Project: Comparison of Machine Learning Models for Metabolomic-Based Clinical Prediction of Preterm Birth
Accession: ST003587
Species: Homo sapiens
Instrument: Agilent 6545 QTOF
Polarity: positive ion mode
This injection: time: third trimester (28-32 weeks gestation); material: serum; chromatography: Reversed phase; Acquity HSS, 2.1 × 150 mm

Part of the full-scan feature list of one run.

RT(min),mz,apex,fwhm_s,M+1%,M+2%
9.11,476.294,2.3e3,13,19,-
9.11,335.181,1.7e3,6,-,-
9.11,279.192,1.4e3,8,21,-
9.11,196.591,9.2e2,3,-,-
9.11,269.078,7.4e2,4,-,-
9.11,219.136,7.2e2,6,-,-
9.11,269.171,7.1e2,4,-,-
9.12,274.179,1.5e3,4,-,-
9.12,335.218,6.4e2,11,-,-
9.13,451.803,6.9e2,14,63,-
9.13,329.171,6.5e2,4,-,-
9.14,520.351,1.5e3,10,-,-
9.14,514.393,6.7e2,10,-,-
9.15,323.147,3.8e3,5,17,-
9.15,307.223,1.4e3,6,22,-
9.15,497.270,1.3e3,3,-,-
9.16,494.322,7.8e2,6,-,-
9.16,255.156,6.0e2,6,-,-
9.16,432.268,3.2e3,13,48,-
9.16,303.192,2.4e3,4,21,-
9.16,841.546,5.9e2,11,-,-
9.17,540.304,1.5e3,4,30,-
9.17,425.213,1.8e3,4,24,-
9.17,411.197,1.5e3,11,23,-
9.17,429.790,9.2e2,12,-,-
9.18,335.160,3.2e3,3,20,-
9.18,278.638,1.4e3,4,-,-
9.18,423.233,7.2e2,5,-,-
9.19,275.161,1.2e3,5,-,-
9.19,327.212,7.6e2,6,-,-
9.19,259.166,7.6e2,8,-,-
9.20,287.585,6.0e2,7,-,-
9.21,365.171,1.4e3,4,-,-
9.21,290.638,7.4e2,4,-,-
9.21,540.247,3.6e3,3,19,-
9.21,495.189,3.3e3,4,23,-
9.21,542.323,2.4e3,4,29,-
9.21,512.215,1.6e3,3,25,-
9.21,324.141,1.5e3,3,-,-
9.22,235.166,2.4e3,7,-,-
9.22,191.179,2.1e3,4,20,-
9.22,483.225,1.3e3,3,-,-
9.22,462.304,1.1e3,3,23,-
9.22,489.242,1.1e3,3,-,-
9.22,931.374,8.8e2,3,48,-
9.22,564.304,6.7e2,4,42,-
9.22,831.416,6.3e2,2,-,-
9.22,242.117,3.9e3,4,25,-
9.22,332.278,2.4e3,3,17,-
9.22,427.268,1.9e3,3,27,-
9.22,135.116,1.1e3,3,-,-
9.22,249.145,8.1e2,5,-,-
9.22,498.189,6.5e2,3,-,-
9.22,209.189,6.3e2,3,-,-
9.23,410.255,3.6e3,12,38,-
9.23,360.309,2.0e3,3,-,-
9.23,293.207,2.6e3,5,-,-
9.23,851.395,6.3e2,3,51,-
9.24,319.187,1.8e3,5,19,-
9.26,397.255,4.4e3,3,18,13
9.26,306.263,3.7e3,4,16,-
9.26,511.286,2.3e3,5,25,-
9.26,797.521,1.2e3,11,-,-
9.26,407.777,8.3e2,11,-,-
9.27,593.367,1.0e3,13,-,-
9.27,195.101,8.5e2,4,-,-
9.28,227.200,2.1e3,4,15,-
9.28,445.197,1.0e3,13,-,-
9.28,186.185,2.7e3,4,15,-
9.28,310.200,9.1e2,4,-,-
9.28,272.258,9.0e2,4,-,-
9.30,305.208,1.5e3,5,20,-
9.30,571.354,1.3e3,11,56,-
9.30,317.171,1.2e3,5,-,-
9.30,277.140,7.4e2,4,-,-
9.30,449.147,7.1e2,10,-,-
9.30,358.257,1.9e3,4,25,-
9.30,239.162,6.2e2,3,-,-
9.31,388.242,3.3e3,11,36,-
9.31,279.098,2.6e3,4,21,-
9.31,295.188,1.1e3,5,-,-
9.31,754.498,8.6e2,12,-,-
9.32,199.169,6.0e2,4,-,-
9.34,423.197,1.1e3,4,-,-
9.35,431.296,4.5e3,6,19,-
9.35,753.495,2.1e3,12,-,-
9.35,516.304,2.1e3,6,24,-
9.36,549.341,1.9e3,13,55,-
9.36,266.638,1.8e3,6,30,-
9.36,115.963,7.8e2,102,-,-
9.36,710.472,1.3e3,12,-,-
9.36,387.270,1.2e3,4,31,-
9.36,546.863,7.0e2,10,-,-
9.37,326.195,3.1e3,3,-,-
9.37,365.171,1.2e3,4,-,-
9.38,336.164,6.6e2,4,-,-
9.38,709.469,4.2e3,11,-,-
9.38,453.166,1.1e3,4,24,-
9.38,745.354,9.5e2,3,48,-
9.38,357.277,9.0e2,4,-,-
9.39,415.210,4.5e3,4,22,-
9.39,460.268,2.2e3,5,-,-
9.39,511.286,1.9e3,4,30,-
9.39,851.396,1.0e3,2,44,-
9.39,227.082,1.0e3,5,-,-
9.40,353.228,1.7e3,4,-,-
9.41,329.207,2.5e3,10,-,-
9.41,527.328,2.9e3,12,-,-
9.41,366.229,9.8e2,13,-,-
9.42,439.264,9.8e2,4,-,-
9.42,524.850,8.2e2,13,56,-
9.43,439.228,3.0e3,4,20,-
9.43,298.200,1.2e3,4,-,-
9.43,186.185,9.8e2,4,-,-
9.43,309.205,1.4e3,5,-,-
9.44,326.231,1.4e3,5,-,-
9.44,291.155,1.4e3,4,-,-
9.44,347.182,8.0e2,4,-,-
9.46,201.976,6.1e2,44,-,-
9.46,485.145,4.5e3,3,16,-
9.46,367.207,1.5e3,4,20,-
9.46,660.487,7.0e2,10,-,-
9.46,271.571,5.9e2,1,-,-
9.47,505.315,4.0e3,12,47,-
9.47,527.830,1.4e3,13,-,-
9.47,325.176,8.0e2,10,-,-
9.47,513.244,1.6e3,4,28,-
9.47,502.838,1.1e3,13,-,-
9.47,478.291,8.9e2,3,-,-
9.47,463.163,7.3e2,4,-,-
9.48,666.445,1.8e3,10,-,-
9.49,503.339,6.1e2,12,-,-
9.49,337.103,2.0e3,4,24,-
9.51,295.187,1.5e3,8,20,-
9.51,472.311,6.6e2,13,-,-
9.51,249.182,1.8e3,6,-,-
9.51,480.824,1.2e3,13,47,-
9.52,348.129,6.5e2,3,-,-
9.52,359.218,3.4e3,4,21,-
9.52,317.171,2.3e3,4,19,-
9.52,483.804,2.1e3,12,32,-
9.52,311.197,1.0e3,4,-,-
9.52,368.114,1.0e3,4,-,-
9.52,346.132,9.5e2,4,-,-
9.52,319.224,7.2e2,12,-,-
9.52,502.291,6.4e2,4,-,-
9.52,305.171,6.2e2,6,-,-
9.53,370.111,6.5e2,4,-,-
9.53,287.632,6.5e2,4,-,-
9.54,279.155,3.9e3,4,-,-
9.54,233.151,7.0e2,5,-,-
9.54,644.401,6.8e2,13,-,-
9.54,483.302,4.4e3,12,-,-
9.54,288.632,1.1e3,4,59,-
9.54,287.129,6.7e2,4,-,-
9.56,616.461,7.4e2,11,-,-
9.56,417.216,6.7e2,4,-,-
9.56,423.197,1.2e3,11,-,-
9.56,283.187,8.5e2,12,-,-
9.57,482.323,1.5e3,5,-,-
9.57,357.277,1.4e3,4,-,-
9.57,389.264,7.5e2,7,-,-
9.57,200.201,9.4e2,5,-,-
9.58,568.337,7.1e2,4,-,-
9.58,504.305,6.1e2,6,-,-
9.58,291.646,1.8e3,5,36,-
9.58,622.890,6.6e2,12,-,-
9.58,450.297,6.4e2,11,66,-
9.59,566.320,2.4e3,5,28,-
9.59,373.197,2.0e3,4,21,-
9.59,458.811,1.5e3,10,49,-
9.59,899.588,6.3e2,14,-,-
9.60,622.389,1.2e3,11,-,-
9.60,377.191,7.7e2,5,-,-
9.62,347.160,9.3e2,7,-,-
9.62,168.577,7.4e2,4,-,-
9.63,347.181,1.1e3,5,-,-
9.63,481.276,3.5e3,3,24,-
9.63,547.284,1.4e3,3,-,-
9.63,485.309,1.4e3,6,31,-
9.63,311.125,9.3e2,4,-,-
9.64,513.244,8.7e2,3,-,-
9.64,439.234,7.9e2,2,-,-
9.64,357.202,6.0e2,5,-,-
9.64,258.623,1.4e3,3,-,-
9.64,313.096,1.3e3,4,-,-
9.64,367.207,9.4e2,4,-,-
9.64,333.166,9.1e2,5,-,-
9.64,597.897,6.6e2,9,63,-
9.64,252.126,5.9e2,4,-,-
9.65,500.273,2.0e3,3,23,-
9.65,317.171,1.6e3,3,-,-
9.65,250.179,9.5e2,8,-,-
9.65,425.212,9.3e2,5,-,-
9.65,335.217,8.7e2,4,-,-
9.65,548.278,7.0e2,3,-,-
9.65,448.289,6.9e2,3,-,-
9.65,361.233,6.8e2,5,-,-
9.65,476.320,6.2e2,4,-,-
9.65,600.375,1.7e3,10,65,-
